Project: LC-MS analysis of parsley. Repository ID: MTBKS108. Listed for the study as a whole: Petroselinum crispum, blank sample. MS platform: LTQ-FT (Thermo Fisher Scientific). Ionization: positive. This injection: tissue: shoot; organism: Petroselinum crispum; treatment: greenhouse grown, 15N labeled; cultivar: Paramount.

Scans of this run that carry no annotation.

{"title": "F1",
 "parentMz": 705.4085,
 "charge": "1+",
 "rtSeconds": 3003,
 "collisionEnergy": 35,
 "peaks": {"367.3187": 0.173,"469.0474": 0.237,"493.2392": 0.181,"520.8212": 0.185,"529.4484": 1.000,"543.2972": 0.284,"573.0485": 0.412,"641.2964": 0.173,"673.2213": 0.878,"687.2314": 0.715}}

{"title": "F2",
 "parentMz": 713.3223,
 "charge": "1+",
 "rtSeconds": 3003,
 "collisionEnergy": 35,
 "peaks": {"465.3724": 0.157,"541.5628": 0.126,"561.3776": 0.084,"580.8619": 0.129,"591.2629": 0.172,"651.0802": 0.096,"669.1319": 0.187,"677.0844": 0.135,"682.8033": 0.121,"695.1981": 1.000}}

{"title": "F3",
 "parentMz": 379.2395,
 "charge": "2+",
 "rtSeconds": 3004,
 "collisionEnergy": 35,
 "peaks": {"264.2390": 0.081,"294.9474": 0.092,"317.7096": 0.066,"321.2574": 0.126,"335.1464": 0.109,"337.3052": 0.108,"350.2654": 0.060,"351.2185": 0.135,"361.2257": 1.000,"362.1161": 0.167}}

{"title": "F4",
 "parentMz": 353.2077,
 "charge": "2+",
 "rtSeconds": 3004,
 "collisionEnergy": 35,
 "peaks": {"191.0363": 0.158,"267.3376": 0.082,"292.9304": 0.090,"308.3662": 0.097,"310.2670": 0.116,"317.3056": 0.128,"320.9728": 0.092,"325.0497": 0.286,"335.2798": 1.000,"344.3183": 0.143}}

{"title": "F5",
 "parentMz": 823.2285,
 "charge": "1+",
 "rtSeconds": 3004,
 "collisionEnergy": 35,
 "peaks": {"271.0400": 0.624,"272.0872": 0.369,"433.0013": 0.050,"434.0355": 0.064,"476.1792": 0.038,"519.0717": 0.637,"520.0804": 1.000,"575.2249": 0.047,"576.2440": 0.069,"806.0803": 0.050}}

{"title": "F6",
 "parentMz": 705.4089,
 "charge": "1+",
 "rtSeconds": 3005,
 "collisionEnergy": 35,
 "peaks": {"427.2471": 0.119,"433.2111": 0.132,"457.2929": 0.245,"529.3539": 1.000,"543.2841": 0.201,"551.2974": 0.240,"573.0671": 0.270,"661.3324": 0.722,"673.2143": 0.852,"687.2393": 0.186}}

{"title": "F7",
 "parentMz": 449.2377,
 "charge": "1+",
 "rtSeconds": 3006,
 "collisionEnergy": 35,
 "peaks": {"287.1455": 0.489,"301.2719": 0.085,"309.2776": 0.078,"317.2719": 0.143,"387.0467": 0.275,"405.2670": 0.098,"413.2675": 0.211,"422.6582": 0.083,"431.2641": 1.000,"439.4484": 0.105}}

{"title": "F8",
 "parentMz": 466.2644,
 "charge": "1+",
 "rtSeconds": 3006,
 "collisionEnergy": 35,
 "peaks": {"271.2817": 0.140,"295.9063": 0.174,"317.2236": 0.170,"318.2216": 0.289,"319.3043": 0.133,"333.1942": 0.143,"377.3129": 0.126,"399.1159": 0.259,"423.3073": 0.285,"449.1819": 1.000}}

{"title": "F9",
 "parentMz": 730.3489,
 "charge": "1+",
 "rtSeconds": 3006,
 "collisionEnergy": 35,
 "peaks": {"321.2243": 0.551,"510.2688": 0.539,"554.1904": 0.463,"569.2870": 0.435,"672.2758": 0.444,"676.7775": 0.430,"686.2067": 0.578,"708.4904": 1.000,"712.2474": 0.762,"721.0334": 0.643}}

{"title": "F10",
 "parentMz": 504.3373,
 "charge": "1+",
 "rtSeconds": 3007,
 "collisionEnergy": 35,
 "peaks": {"147.0168": 0.587,"190.8954": 0.252,"234.8865": 0.179,"278.9330": 0.197,"309.0839": 0.077,"322.9602": 0.129,"366.7681": 0.078,"459.0232": 0.131,"486.5282": 0.216,"487.2334": 1.000}}

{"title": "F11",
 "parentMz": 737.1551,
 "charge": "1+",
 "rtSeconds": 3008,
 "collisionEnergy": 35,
 "peaks": {"271.0538": 1.000,"433.1010": 0.025,"489.1035": 0.030,"519.0414": 0.347,"605.1922": 0.211,"651.1301": 0.064}}

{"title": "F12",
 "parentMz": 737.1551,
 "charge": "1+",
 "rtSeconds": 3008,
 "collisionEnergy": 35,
 "peaks": {"271.0479": 1.000,"272.0912": 0.255,"433.0266": 0.037,"489.1672": 0.031,"519.0919": 0.377,"520.1192": 0.173,"605.0844": 0.182,"606.1201": 0.107,"651.0635": 0.077,"652.1143": 0.046}}

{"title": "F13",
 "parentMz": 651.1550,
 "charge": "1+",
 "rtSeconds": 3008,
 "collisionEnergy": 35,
 "peaks": {"271.0737": 1.000,"272.0288": 0.694,"273.1565": 0.581,"435.1970": 0.055,"477.1067": 0.070,"519.1360": 0.164,"520.2846": 0.369,"521.2120": 0.851,"566.5193": 0.041,"567.1857": 0.078}}

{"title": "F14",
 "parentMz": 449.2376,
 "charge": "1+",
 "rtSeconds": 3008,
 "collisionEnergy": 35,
 "peaks": {"287.1667": 0.645,"301.1502": 0.164,"311.1308": 0.075,"317.2237": 0.179,"387.3179": 0.230,"404.2206": 0.142,"405.4447": 0.161,"422.4262": 0.127,"431.3362": 1.000,"432.2964": 0.121}}

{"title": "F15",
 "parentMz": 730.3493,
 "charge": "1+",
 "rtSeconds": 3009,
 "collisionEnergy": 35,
 "peaks": {"537.0108": 0.402,"565.0811": 0.294,"567.0878": 0.395,"598.0876": 0.619,"630.4467": 0.489,"640.2952": 0.337,"641.8506": 0.266,"680.3372": 1.000,"685.8024": 0.605,"713.3910": 0.280}}

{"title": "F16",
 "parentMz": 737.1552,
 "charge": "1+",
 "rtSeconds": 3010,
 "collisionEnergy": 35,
 "peaks": {"271.0789": 1.000,"272.0809": 0.391,"433.0930": 0.026,"489.1716": 0.031,"519.1757": 0.322,"520.1304": 0.208,"605.1141": 0.226,"606.1204": 0.221,"651.0377": 0.060,"652.1262": 0.063}}

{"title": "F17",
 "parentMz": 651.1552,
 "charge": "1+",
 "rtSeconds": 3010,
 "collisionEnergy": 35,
 "peaks": {"271.0771": 0.959,"272.0734": 0.705,"273.1582": 0.692,"434.1860": 0.044,"435.0788": 0.053,"477.1994": 0.065,"519.0248": 0.143,"520.1158": 0.243,"521.1216": 1.000,"567.1401": 0.131}}

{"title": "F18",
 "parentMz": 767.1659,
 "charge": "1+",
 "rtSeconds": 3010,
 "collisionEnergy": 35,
 "peaks": {"258.1455": 0.047,"286.0977": 0.029,"301.0434": 1.000,"463.0300": 0.068,"505.1281": 0.048,"519.1655": 0.068,"549.1555": 0.599,"681.0264": 0.230,"723.1044": 0.037,"749.2148": 0.056}}

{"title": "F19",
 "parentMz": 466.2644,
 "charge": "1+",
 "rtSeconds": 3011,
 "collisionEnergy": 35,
 "peaks": {"201.1945": 0.107,"317.1561": 0.274,"333.0504": 0.130,"335.1097": 0.095,"398.1149": 0.128,"398.9146": 0.443,"409.1153": 0.141,"421.0366": 0.101,"423.2949": 0.188,"449.2142": 1.000}}

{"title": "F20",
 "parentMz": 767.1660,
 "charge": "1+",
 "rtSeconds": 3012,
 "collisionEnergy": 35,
 "peaks": {"258.1592": 0.047,"286.0779": 0.038,"301.1024": 1.000,"463.1737": 0.064,"505.0830": 0.057,"519.2418": 0.056,"549.1138": 0.556,"681.1246": 0.238,"723.1398": 0.039,"749.0663": 0.051}}

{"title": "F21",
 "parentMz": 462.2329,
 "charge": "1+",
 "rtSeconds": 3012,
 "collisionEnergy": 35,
 "peaks": {"151.0471": 0.385,"175.1342": 0.292,"216.9572": 0.175,"247.0353": 0.193,"265.0229": 1.000,"283.0482": 0.841,"295.0610": 0.203,"312.8627": 0.325,"409.0566": 0.212,"444.2970": 0.339}}

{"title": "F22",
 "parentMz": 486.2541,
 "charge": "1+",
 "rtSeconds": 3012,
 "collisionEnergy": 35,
 "peaks": {"144.8893": 0.126,"162.7960": 0.314,"303.0750": 0.073,"310.1309": 0.033,"320.2824": 0.312,"320.9383": 1.000,"338.2729": 0.158,"338.9915": 0.967,"450.7890": 0.051,"468.1445": 0.215}}

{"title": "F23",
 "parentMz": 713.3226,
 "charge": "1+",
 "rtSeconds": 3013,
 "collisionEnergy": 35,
 "peaks": {"458.4707": 0.302,"519.5851": 0.390,"549.3311": 0.315,"552.6252": 0.446,"582.3666": 0.385,"632.1163": 0.289,"647.8102": 0.488,"670.6766": 0.401,"696.0712": 1.000,"696.7623": 0.337}}

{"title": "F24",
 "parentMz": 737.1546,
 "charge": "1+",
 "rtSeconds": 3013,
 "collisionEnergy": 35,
 "peaks": {"271.0955": 1.000,"272.0677": 0.547,"273.0539": 0.417,"519.1048": 0.141,"520.0780": 0.186,"521.1602": 0.350,"605.0902": 0.126,"606.2249": 0.297,"607.1282": 0.719,"653.1706": 0.093}}

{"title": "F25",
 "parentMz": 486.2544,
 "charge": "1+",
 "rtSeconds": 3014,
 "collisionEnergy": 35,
 "peaks": {"144.9379": 0.089,"162.8507": 0.238,"292.9073": 0.074,"302.9890": 0.088,"320.1463": 0.216,"320.9228": 1.000,"338.0802": 0.098,"338.8174": 0.990,"468.0539": 0.165,"468.7707": 0.104}}

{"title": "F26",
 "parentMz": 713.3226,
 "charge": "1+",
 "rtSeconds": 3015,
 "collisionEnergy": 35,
 "peaks": {"386.2718": 0.173,"519.2023": 0.151,"520.4021": 0.277,"538.2938": 0.299,"581.8735": 0.594,"615.4738": 0.140,"670.1887": 0.143,"678.2327": 0.249,"688.5845": 0.368,"696.0240": 1.000}}

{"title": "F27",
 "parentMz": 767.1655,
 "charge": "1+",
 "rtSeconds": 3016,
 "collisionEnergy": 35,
 "peaks": {"258.1034": 0.090,"301.0878": 1.000,"302.0759": 0.996,"463.1558": 0.076,"464.2222": 0.083,"549.0773": 0.312,"550.1621": 0.959,"682.1097": 0.374,"724.0974": 0.099,"750.3362": 0.086}}

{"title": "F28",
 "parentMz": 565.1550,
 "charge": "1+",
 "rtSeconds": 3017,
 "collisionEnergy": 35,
 "peaks": {"271.0404": 1.000,"317.1328": 0.077,"403.2001": 0.048,"433.1239": 0.438,"529.0436": 0.021,"547.2314": 0.022}}

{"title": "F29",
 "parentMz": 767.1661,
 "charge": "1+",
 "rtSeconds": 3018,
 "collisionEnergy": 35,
 "peaks": {"258.0912": 0.070,"301.1347": 1.000,"302.1980": 0.844,"464.1423": 0.072,"549.1210": 0.273,"550.1193": 0.856,"681.3465": 0.077,"682.1734": 0.326,"724.1368": 0.084,"750.1285": 0.113}}

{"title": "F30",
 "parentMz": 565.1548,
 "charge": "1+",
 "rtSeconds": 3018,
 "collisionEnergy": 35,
 "peaks": {"271.0697": 1.000,"317.1647": 0.101,"403.2028": 0.031,"433.0911": 0.427,"529.1631": 0.025}}

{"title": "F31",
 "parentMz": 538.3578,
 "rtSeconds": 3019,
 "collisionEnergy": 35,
 "peaks": {"272.1329": 0.156,"287.3211": 0.186,"288.3178": 0.212,"290.0865": 0.220,"362.2563": 0.455,"450.2382": 0.157,"492.3481": 0.251,"516.9385": 0.164,"520.2116": 1.000,"529.2263": 0.267}}

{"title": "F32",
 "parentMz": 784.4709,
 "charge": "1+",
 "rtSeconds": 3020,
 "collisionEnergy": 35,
 "peaks": {"234.9355": 0.181,"278.9730": 0.209,"322.9660": 0.226,"367.0772": 0.162,"410.8829": 0.105,"455.1814": 0.064,"498.8412": 0.139,"542.9250": 0.093,"748.2877": 0.095,"749.1200": 1.000}}

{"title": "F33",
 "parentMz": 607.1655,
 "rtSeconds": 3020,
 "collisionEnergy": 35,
 "peaks": {"271.0531": 1.000,"403.1970": 0.058,"475.1531": 0.419,"588.3955": 0.020,"589.2443": 0.051}}

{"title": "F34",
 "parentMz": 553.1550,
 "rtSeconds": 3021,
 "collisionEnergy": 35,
 "peaks": {"241.0004": 0.106,"305.1891": 0.613,"391.0981": 0.133,"469.3830": 0.102,"488.9533": 0.101,"506.9825": 0.189,"509.1708": 0.492,"517.1346": 0.436,"534.4354": 0.520,"535.3072": 1.000}}

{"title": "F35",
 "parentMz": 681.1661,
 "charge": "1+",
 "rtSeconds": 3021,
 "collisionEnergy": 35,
 "peaks": {"286.0748": 0.093,"301.1305": 1.000,"463.1396": 0.046,"505.1694": 0.033,"549.0656": 0.462,"595.1128": 0.059}}

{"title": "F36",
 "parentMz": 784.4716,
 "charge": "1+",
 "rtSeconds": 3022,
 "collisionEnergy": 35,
 "peaks": {"235.0213": 0.201,"278.9499": 0.186,"322.8394": 0.204,"366.9630": 0.240,"410.9996": 0.107,"455.1087": 0.084,"543.0374": 0.078,"631.2258": 0.089,"748.4889": 0.198,"749.1732": 1.000}}

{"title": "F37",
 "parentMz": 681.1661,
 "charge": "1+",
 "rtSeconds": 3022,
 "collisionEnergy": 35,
 "peaks": {"286.1618": 0.095,"287.1359": 0.026,"301.0588": 1.000,"302.1708": 0.341,"463.1204": 0.043,"505.0760": 0.035,"549.0872": 0.457,"550.1509": 0.270,"595.0627": 0.063,"596.1118": 0.033}}

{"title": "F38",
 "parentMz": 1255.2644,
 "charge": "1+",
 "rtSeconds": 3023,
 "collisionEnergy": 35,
 "peaks": {"685.2463": 0.620,"800.9803": 0.378,"871.0867": 0.472,"1036.8184": 1.000,"1078.5493": 0.229,"1125.0150": 0.296}}

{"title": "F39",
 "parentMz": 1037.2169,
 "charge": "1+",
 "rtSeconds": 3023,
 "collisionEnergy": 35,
 "peaks": {"468.2427": 0.270,"619.1042": 0.286,"653.1859": 1.000,"687.2175": 0.341,"781.3232": 0.299,"843.4204": 0.291,"875.4294": 0.275,"948.5077": 0.410,"965.7323": 0.411,"1005.4172": 0.378}}

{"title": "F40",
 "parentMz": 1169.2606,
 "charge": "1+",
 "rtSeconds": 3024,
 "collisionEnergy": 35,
 "peaks": {"595.4302": 0.237,"681.0245": 0.590,"892.7150": 0.304,"921.8334": 0.932,"949.2195": 0.680,"1006.1519": 0.328,"1081.5890": 1.000,"1125.2644": 0.837,"1151.3345": 0.237}}

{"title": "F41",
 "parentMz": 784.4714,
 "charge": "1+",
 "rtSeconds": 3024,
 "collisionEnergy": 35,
 "peaks": {"234.9174": 0.155,"278.9658": 0.168,"279.9786": 0.074,"322.8983": 0.096,"366.8610": 0.092,"367.9497": 0.089,"411.0677": 0.077,"411.9535": 0.076,"749.1817": 0.259,"750.0695": 1.000}}

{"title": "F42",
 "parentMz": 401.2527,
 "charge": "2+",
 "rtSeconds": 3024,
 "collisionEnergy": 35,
 "peaks": {"215.1222": 0.409,"313.3890": 0.313,"323.0826": 0.357,"355.2172": 0.355,"357.3844": 0.555,"373.1852": 0.467,"382.5154": 0.322,"383.2740": 1.000,"384.2816": 0.402,"386.3714": 0.473}}

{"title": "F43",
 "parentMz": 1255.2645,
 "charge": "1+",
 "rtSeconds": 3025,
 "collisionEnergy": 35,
 "peaks": {"624.1964": 0.220,"625.0260": 0.539,"632.8158": 0.569,"825.0770": 0.359,"1006.9417": 0.792,"1037.1517": 0.326,"1114.2310": 0.302,"1192.1257": 0.623,"1236.7711": 1.000}}

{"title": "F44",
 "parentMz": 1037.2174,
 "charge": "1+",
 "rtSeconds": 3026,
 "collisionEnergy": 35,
 "peaks": {"469.1852": 0.619,"564.4983": 1.000,"653.5338": 0.412,"707.3256": 0.503,"760.3754": 0.537,"766.5107": 0.340,"873.0315": 0.589,"905.0232": 0.257,"1001.6345": 0.496,"1019.4067": 0.465}}

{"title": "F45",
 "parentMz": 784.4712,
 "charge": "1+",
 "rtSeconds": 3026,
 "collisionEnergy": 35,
 "peaks": {"234.9732": 0.177,"278.9138": 0.195,"323.0257": 0.114,"323.9553": 0.084,"368.0757": 0.101,"410.9734": 0.113,"411.9759": 0.110,"455.1502": 0.081,"749.4772": 0.267,"750.1579": 1.000}}

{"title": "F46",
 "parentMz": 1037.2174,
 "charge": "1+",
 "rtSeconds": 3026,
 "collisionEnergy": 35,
 "peaks": {"469.2483": 0.426,"547.0203": 1.000,"572.1121": 0.583,"606.3447": 0.711,"651.3873": 0.392,"754.3492": 0.393,"828.4152": 0.752,"843.2993": 0.534,"846.4279": 0.532,"874.1736": 0.521}}

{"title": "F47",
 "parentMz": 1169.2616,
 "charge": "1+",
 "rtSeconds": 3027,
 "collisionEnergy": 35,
 "peaks": {"829.4282": 0.250,"943.8793": 0.409,"944.5475": 0.223,"1139.2307": 1.000}}

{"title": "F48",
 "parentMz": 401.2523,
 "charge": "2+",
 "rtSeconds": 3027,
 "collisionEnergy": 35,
 "peaks": {"249.0746": 0.266,"273.1298": 0.195,"293.3517": 0.194,"317.3397": 0.209,"329.3958": 0.224,"340.4893": 0.225,"341.3502": 0.216,"343.3853": 0.258,"383.2607": 1.000,"446.3855": 0.184}}

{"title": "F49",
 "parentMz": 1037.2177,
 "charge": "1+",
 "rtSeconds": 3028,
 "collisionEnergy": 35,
 "peaks": {"469.4365": 0.651,"470.4122": 0.637,"621.2467": 0.566,"653.2256": 0.528,"699.4448": 0.755,"745.7898": 1.000,"788.2548": 0.885,"908.4818": 0.545,"1006.0238": 0.586,"1019.3115": 0.609}}

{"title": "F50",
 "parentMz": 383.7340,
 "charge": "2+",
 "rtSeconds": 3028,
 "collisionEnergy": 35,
 "peaks": {"190.9741": 0.326,"258.5701": 0.593,"261.0610": 0.362,"274.6454": 0.398,"280.5925": 0.522,"283.4022": 0.454,"324.8611": 1.000,"326.1241": 0.590,"362.5874": 0.310,"365.2060": 0.705}}

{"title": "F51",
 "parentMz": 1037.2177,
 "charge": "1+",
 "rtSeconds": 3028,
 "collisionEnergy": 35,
 "peaks": {"457.3294": 0.541,"521.3038": 1.000,"529.1513": 0.550,"551.3795": 0.529,"729.5332": 0.652,"844.9325": 0.823,"875.3695": 0.479,"889.3474": 0.629,"994.9072": 0.755,"995.6658": 0.438}}

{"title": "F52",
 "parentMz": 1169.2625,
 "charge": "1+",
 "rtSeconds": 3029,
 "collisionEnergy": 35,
 "peaks": {"475.1989": 0.252,"615.0934": 0.483,"898.8375": 0.212,"989.3438": 0.354,"1018.4187": 0.376,"1151.4841": 0.695,"1152.4576": 1.000}}

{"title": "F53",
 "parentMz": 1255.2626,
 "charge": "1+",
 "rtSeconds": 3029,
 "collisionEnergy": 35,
 "peaks": {"499.1465": 0.585,"572.4214": 0.363,"1038.1692": 0.561,"1123.8303": 0.405,"1155.3766": 0.818,"1219.6375": 1.000,"1237.1207": 0.395,"1238.4670": 0.703}}

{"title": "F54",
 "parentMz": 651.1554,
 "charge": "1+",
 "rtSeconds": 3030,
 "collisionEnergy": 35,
 "peaks": {"271.0388": 1.000,"433.1146": 0.048,"475.1522": 0.030,"519.1235": 0.590,"565.0550": 0.054}}

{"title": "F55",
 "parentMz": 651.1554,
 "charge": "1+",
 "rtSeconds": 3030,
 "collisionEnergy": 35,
 "peaks": {"271.0773": 1.000,"272.0671": 0.884,"433.1006": 0.031,"434.0922": 0.050,"476.2072": 0.047,"519.2335": 0.348,"520.2119": 0.814,"564.9416": 0.023,"566.1339": 0.093,"634.1310": 0.021}}

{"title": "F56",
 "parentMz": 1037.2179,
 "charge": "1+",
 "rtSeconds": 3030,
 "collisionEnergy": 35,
 "peaks": {"469.4026": 0.241,"521.1065": 0.453,"715.1559": 0.404,"729.4237": 0.449,"817.8333": 0.410,"819.2351": 0.335,"863.0819": 1.000,"907.3127": 0.331,"995.0649": 0.332,"1021.3684": 0.337}}

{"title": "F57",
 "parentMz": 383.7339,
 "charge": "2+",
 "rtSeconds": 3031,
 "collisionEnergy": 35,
 "peaks": {"214.4717": 0.433,"236.5453": 0.664,"258.5661": 0.217,"261.1469": 0.260,"280.4762": 0.358,"325.1084": 0.276,"362.4962": 0.162,"365.2592": 1.000,"366.3207": 0.301,"490.4113": 0.181}}

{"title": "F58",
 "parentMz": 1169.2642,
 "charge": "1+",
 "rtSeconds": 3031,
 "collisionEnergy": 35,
 "peaks": {"751.4271": 0.997,"755.3172": 0.933,"1126.5146": 1.000,"1133.5651": 0.547,"1137.2415": 0.447,"1151.3931": 0.429}}

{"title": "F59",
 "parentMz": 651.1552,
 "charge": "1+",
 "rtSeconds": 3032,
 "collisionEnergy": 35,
 "peaks": {"271.0523": 1.000,"433.0590": 0.039,"475.1191": 0.033,"519.0775": 0.569,"565.0666": 0.047}}

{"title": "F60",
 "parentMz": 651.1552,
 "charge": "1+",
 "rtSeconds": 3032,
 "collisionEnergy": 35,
 "peaks": {"271.0495": 1.000,"272.1106": 0.811,"404.1620": 0.037,"433.0489": 0.034,"434.0700": 0.053,"476.1730": 0.048,"519.0917": 0.289,"520.1126": 0.797,"565.1044": 0.026,"566.1440": 0.078}}

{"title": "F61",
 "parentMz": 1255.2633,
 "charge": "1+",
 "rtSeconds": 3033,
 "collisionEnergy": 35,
 "peaks": {"538.3737": 0.245,"671.3341": 0.286,"1007.0710": 0.253,"1086.9536": 0.664,"1093.6296": 0.415,"1094.3323": 0.293,"1106.3539": 0.360,"1169.6874": 1.000,"1205.2731": 0.350}}

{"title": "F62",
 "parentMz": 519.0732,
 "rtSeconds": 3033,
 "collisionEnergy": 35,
 "peaks": {"271.0504": 1.000,"433.0867": 0.221,"475.0488": 0.034,"501.0895": 0.022}}

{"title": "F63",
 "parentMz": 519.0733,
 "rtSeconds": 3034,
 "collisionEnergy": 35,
 "peaks": {"271.0871": 1.000,"433.0265": 0.234,"475.1646": 0.047,"501.0999": 0.027}}

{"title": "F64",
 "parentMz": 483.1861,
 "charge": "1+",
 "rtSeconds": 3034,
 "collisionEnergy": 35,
 "peaks": {"275.0448": 0.106,"286.1880": 0.219,"341.1951": 0.131,"353.2272": 0.143,"421.3917": 0.189,"439.2914": 0.188,"455.4566": 0.336,"465.3077": 1.000,"468.4551": 0.127,"474.0580": 0.154}}

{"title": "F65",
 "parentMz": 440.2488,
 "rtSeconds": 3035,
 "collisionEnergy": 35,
 "peaks": {"191.2050": 0.213,"204.9507": 0.307,"214.2104": 0.601,"241.0814": 0.340,"278.2682": 0.161,"313.9933": 0.150,"366.0610": 0.165,"404.4162": 0.240,"422.1733": 1.000,"425.1869": 0.222}}

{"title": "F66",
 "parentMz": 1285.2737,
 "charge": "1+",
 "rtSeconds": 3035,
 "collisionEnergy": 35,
 "peaks": {"869.4619": 1.000,"920.7283": 0.886,"1097.2239": 0.470,"1241.2201": 0.773,"1266.4718": 0.873}}

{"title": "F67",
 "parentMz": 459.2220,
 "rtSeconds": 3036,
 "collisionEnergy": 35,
 "peaks": {"174.9786": 0.285,"193.1689": 0.592,"211.0815": 0.562,"267.2078": 1.000,"297.2897": 0.282,"319.1747": 0.251,"321.1610": 0.208,"415.2790": 0.470,"440.5254": 0.333,"441.3708": 0.522}}

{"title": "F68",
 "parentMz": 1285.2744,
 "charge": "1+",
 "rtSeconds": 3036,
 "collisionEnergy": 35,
 "peaks": {"595.1391": 0.236,"644.4339": 0.600,"645.9608": 0.285,"753.5533": 0.536,"761.2352": 0.625,"822.4592": 0.385,"991.9753": 0.422,"1091.4673": 0.185,"1221.8486": 0.875,"1241.4565": 1.000}}

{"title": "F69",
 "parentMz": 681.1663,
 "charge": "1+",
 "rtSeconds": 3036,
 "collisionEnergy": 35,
 "peaks": {"286.0215": 0.112,"287.0366": 0.065,"301.0854": 1.000,"302.1177": 0.637,"464.0607": 0.051,"506.2233": 0.030,"549.0860": 0.324,"550.1356": 0.551,"595.0510": 0.038,"596.1014": 0.071}}

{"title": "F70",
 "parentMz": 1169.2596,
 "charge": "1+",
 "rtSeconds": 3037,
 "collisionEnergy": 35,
 "peaks": {"593.8479": 0.156,"655.5402": 0.189,"781.4966": 0.405,"921.4578": 0.529,"991.7172": 0.190,"1009.6272": 0.299,"1046.1172": 1.000,"1135.0636": 0.544,"1153.2551": 0.356}}

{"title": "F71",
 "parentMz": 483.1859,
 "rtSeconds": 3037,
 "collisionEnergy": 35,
 "peaks": {"283.0958": 0.232,"303.1928": 0.201,"329.2416": 0.222,"339.1521": 0.346,"364.7586": 0.197,"437.4721": 0.355,"439.3483": 0.416,"455.4062": 0.171,"465.1701": 1.000,"468.1765": 0.401}}

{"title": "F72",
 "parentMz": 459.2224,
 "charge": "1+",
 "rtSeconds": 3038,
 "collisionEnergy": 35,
 "peaks": {"174.9291": 0.269,"177.2098": 0.348,"192.9915": 0.547,"210.9775": 1.000,"268.0888": 0.179,"306.8534": 0.273,"309.1495": 0.311,"364.3106": 0.146,"415.3288": 0.280,"441.2235": 0.847}}

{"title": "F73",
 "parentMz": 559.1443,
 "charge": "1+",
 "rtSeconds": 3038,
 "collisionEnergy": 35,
 "peaks": {"177.1106": 0.178,"291.3289": 0.168,"310.2610": 0.214,"311.2377": 0.230,"379.1857": 0.173,"514.3653": 0.172,"515.0826": 0.441,"534.0874": 0.202,"540.1938": 0.416,"541.2725": 1.000}}

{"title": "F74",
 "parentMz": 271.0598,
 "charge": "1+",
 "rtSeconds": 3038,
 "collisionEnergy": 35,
 "peaks": {"119.0324": 0.101,"120.9989": 0.100,"144.9704": 0.232,"152.9598": 1.000,"163.0548": 0.044,"185.1810": 0.038,"203.0975": 0.298,"225.0914": 0.394,"229.0728": 0.366,"243.1581": 0.079}}

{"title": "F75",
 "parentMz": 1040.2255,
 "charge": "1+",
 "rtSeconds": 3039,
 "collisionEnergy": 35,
 "peaks": {"527.9884": 0.384,"672.2406": 0.185,"687.5762": 0.190,"701.6600": 0.287,"715.4808": 0.278,"729.4657": 0.700,"792.3618": 0.148,"862.8920": 0.172,"877.6309": 1.000,"1022.3843": 0.226}}

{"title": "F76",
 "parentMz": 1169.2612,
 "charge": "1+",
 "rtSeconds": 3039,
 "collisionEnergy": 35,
 "peaks": {"573.1642": 0.270,"653.0785": 0.379,"723.2381": 1.000,"740.3431": 0.883,"901.5664": 0.269,"1152.6055": 0.561}}

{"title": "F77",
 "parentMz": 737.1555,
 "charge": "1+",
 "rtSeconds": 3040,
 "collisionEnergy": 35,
 "peaks": {"271.0192": 0.680,"403.1838": 0.022,"519.0910": 0.128,"561.0874": 0.051,"605.1017": 1.000,"651.0334": 0.054}}

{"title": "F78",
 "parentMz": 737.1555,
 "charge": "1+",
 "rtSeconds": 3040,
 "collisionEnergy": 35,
 "peaks": {"271.0556": 0.752,"272.0824": 0.183,"403.1653": 0.030,"519.0704": 0.129,"520.0870": 0.064,"561.1335": 0.049,"562.1437": 0.029,"605.1021": 1.000,"606.0798": 0.499,"651.1004": 0.058}}

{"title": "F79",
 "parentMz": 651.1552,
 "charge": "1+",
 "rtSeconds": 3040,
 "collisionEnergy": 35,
 "peaks": {"271.0436": 1.000,"272.0727": 0.673,"273.0958": 0.675,"434.1726": 0.056,"435.1211": 0.061,"519.1440": 0.145,"520.1673": 0.232,"521.1280": 0.917,"567.1779": 0.071,"635.1591": 0.043}}

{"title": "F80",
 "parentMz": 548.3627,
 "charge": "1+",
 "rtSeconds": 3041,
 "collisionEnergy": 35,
 "peaks": {"190.8921": 0.090,"234.7995": 0.101,"264.9623": 0.103,"278.9963": 0.087,"309.1245": 0.080,"323.0487": 0.090,"366.7448": 0.081,"411.2048": 0.075,"530.4232": 1.000,"531.2748": 0.623}}

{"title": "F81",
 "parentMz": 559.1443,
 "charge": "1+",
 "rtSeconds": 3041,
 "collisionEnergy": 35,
 "peaks": {"202.9854": 0.181,"255.3044": 0.306,"397.2092": 0.284,"490.0170": 0.181,"514.6138": 0.569,"515.3546": 0.560,"520.8761": 0.271,"531.2190": 0.453,"540.6172": 0.667,"541.2774": 1.000}}

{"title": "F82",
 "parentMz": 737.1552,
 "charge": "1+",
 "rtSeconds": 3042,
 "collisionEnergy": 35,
 "peaks": {"271.0339": 0.653,"519.1743": 0.156,"561.1733": 0.049,"605.0755": 1.000,"651.0355": 0.056}}

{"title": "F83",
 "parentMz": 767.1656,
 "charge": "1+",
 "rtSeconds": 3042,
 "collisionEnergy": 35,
 "peaks": {"258.1193": 0.044,"286.1227": 0.027,"301.0948": 1.000,"463.0285": 0.041,"519.1649": 0.040,"549.1051": 0.559,"635.0666": 0.049,"681.0498": 0.183,"723.0148": 0.038,"749.1392": 0.050}}

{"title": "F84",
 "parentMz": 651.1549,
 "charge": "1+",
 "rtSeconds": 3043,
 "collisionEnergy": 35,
 "peaks": {"271.0896": 0.994,"272.0723": 0.682,"273.0634": 0.604,"435.0678": 0.054,"477.1819": 0.065,"519.1534": 0.158,"520.0781": 0.249,"521.1338": 1.000,"567.1932": 0.076,"635.2016": 0.056}}

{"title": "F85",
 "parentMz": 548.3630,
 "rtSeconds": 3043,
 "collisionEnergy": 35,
 "peaks": {"190.8404": 0.146,"234.8104": 0.147,"279.1324": 0.103,"309.1467": 0.055,"322.8607": 0.095,"367.0374": 0.126,"411.0789": 0.104,"429.3376": 0.047,"530.4415": 1.000,"531.1885": 0.689}}

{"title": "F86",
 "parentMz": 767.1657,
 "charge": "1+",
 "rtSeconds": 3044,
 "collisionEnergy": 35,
 "peaks": {"258.0627": 0.048,"301.0871": 1.000,"463.0707": 0.051,"505.1592": 0.041,"519.2014": 0.046,"549.0602": 0.569,"635.1613": 0.056,"681.1136": 0.172,"723.1615": 0.032,"749.1937": 0.050}}

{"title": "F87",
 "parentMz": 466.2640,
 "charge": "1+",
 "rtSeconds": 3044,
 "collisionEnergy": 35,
 "peaks": {"137.0707": 0.379,"258.7288": 0.176,"287.0076": 0.111,"290.2068": 0.177,"294.9341": 1.000,"316.7299": 0.328,"384.3894": 0.117,"438.4890": 0.108,"448.2162": 0.425,"448.8813": 0.779}}

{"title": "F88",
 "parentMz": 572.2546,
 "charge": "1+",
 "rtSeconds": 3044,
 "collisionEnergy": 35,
 "peaks": {"231.0564": 0.571,"248.9595": 0.458,"303.0588": 0.218,"343.1057": 0.311,"360.9809": 0.402,"388.9776": 0.563,"406.1649": 0.271,"406.9584": 1.000,"424.3361": 0.292,"425.0250": 0.810}}

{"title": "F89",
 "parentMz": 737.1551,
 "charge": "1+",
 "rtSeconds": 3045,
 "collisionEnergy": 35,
 "peaks": {"271.0810": 0.525,"272.0685": 0.308,"273.1025": 0.243,"519.1047": 0.053,"520.1998": 0.121,"521.1943": 0.180,"605.0588": 0.110,"606.0970": 0.255,"607.0947": 1.000,"653.0894": 0.077}}

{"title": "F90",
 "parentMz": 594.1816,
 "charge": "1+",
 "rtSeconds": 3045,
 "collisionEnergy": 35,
 "peaks": {"394.4409": 0.129,"395.2031": 1.000,"418.3040": 0.081,"541.2537": 0.259,"550.4233": 0.079,"551.4408": 0.077,"558.0792": 0.314,"558.8422": 0.367,"562.0940": 0.089,"576.2358": 0.210}}

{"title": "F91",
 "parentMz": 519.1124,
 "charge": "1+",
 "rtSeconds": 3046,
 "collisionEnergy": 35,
 "peaks": {"271.0345": 1.000,"433.0854": 0.214,"475.1653": 0.035,"501.1191": 0.023}}

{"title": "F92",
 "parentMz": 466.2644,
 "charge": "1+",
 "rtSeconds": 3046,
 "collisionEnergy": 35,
 "peaks": {"137.0500": 0.159,"258.8153": 0.239,"286.1208": 0.062,"286.7766": 0.092,"295.0530": 1.000,"316.2342": 0.126,"316.9207": 0.352,"416.1862": 0.056,"448.2063": 0.357,"448.8445": 0.344}}

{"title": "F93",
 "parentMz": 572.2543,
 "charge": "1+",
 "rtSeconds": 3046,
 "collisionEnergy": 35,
 "peaks": {"230.9084": 0.792,"248.9100": 0.607,"303.0540": 0.181,"343.0534": 0.251,"360.9426": 0.474,"388.9216": 0.685,"406.2615": 0.206,"406.9343": 1.000,"424.1341": 0.213,"424.8247": 0.962}}

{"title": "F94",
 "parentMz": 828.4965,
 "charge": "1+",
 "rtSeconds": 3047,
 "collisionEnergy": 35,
 "peaks": {"234.9312": 0.073,"278.9451": 0.222,"322.7578": 0.183,"367.0217": 0.182,"411.0105": 0.170,"454.8597": 0.120,"586.9538": 0.082,"675.2723": 0.055,"792.3091": 0.130,"793.0942": 1.000}}

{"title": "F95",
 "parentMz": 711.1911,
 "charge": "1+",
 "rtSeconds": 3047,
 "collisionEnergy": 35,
 "peaks": {"261.1339": 0.047,"271.1215": 1.000,"321.0964": 0.035,"364.9391": 0.046,"408.9583": 0.052,"433.0465": 0.546,"453.1211": 0.039,"549.1243": 0.115,"692.3498": 0.022,"693.3293": 0.040}}

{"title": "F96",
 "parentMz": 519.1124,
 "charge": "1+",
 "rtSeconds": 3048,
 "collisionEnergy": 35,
 "peaks": {"271.0421": 1.000,"433.0508": 0.201,"475.0583": 0.036,"501.1268": 0.025}}

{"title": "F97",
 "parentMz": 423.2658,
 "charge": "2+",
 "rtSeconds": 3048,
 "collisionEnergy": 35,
 "peaks": {"211.3133": 0.108,"281.3116": 0.114,"289.1177": 0.175,"339.3420": 0.102,"361.4622": 0.162,"365.1795": 0.363,"387.2001": 0.097,"395.2843": 0.122,"405.0799": 1.000,"406.3692": 0.162}}

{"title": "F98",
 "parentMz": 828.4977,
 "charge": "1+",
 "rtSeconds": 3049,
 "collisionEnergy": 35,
 "peaks": {"235.0512": 0.096,"278.8559": 0.252,"323.0359": 0.173,"366.9156": 0.239,"411.0921": 0.236,"455.1034": 0.111,"499.0394": 0.110,"543.0436": 0.123,"792.5375": 0.309,"793.2127": 1.000}}

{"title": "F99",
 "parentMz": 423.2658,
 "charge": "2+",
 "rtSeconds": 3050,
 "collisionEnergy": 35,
 "peaks": {"258.9946": 0.308,"301.1423": 0.246,"309.2712": 0.201,"365.3994": 0.201,"377.5014": 0.623,"382.3356": 0.732,"391.1351": 0.230,"395.1930": 0.228,"405.2199": 1.000,"406.3571": 0.829}}

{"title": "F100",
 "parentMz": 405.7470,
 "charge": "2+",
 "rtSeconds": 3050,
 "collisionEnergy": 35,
 "peaks": {"303.1953": 0.160,"357.6093": 0.104,"360.0664": 0.128,"361.6189": 0.109,"363.2869": 0.092,"364.3940": 0.082,"375.1413": 0.094,"387.2490": 1.000,"388.3012": 0.262,"490.3120": 0.102}}
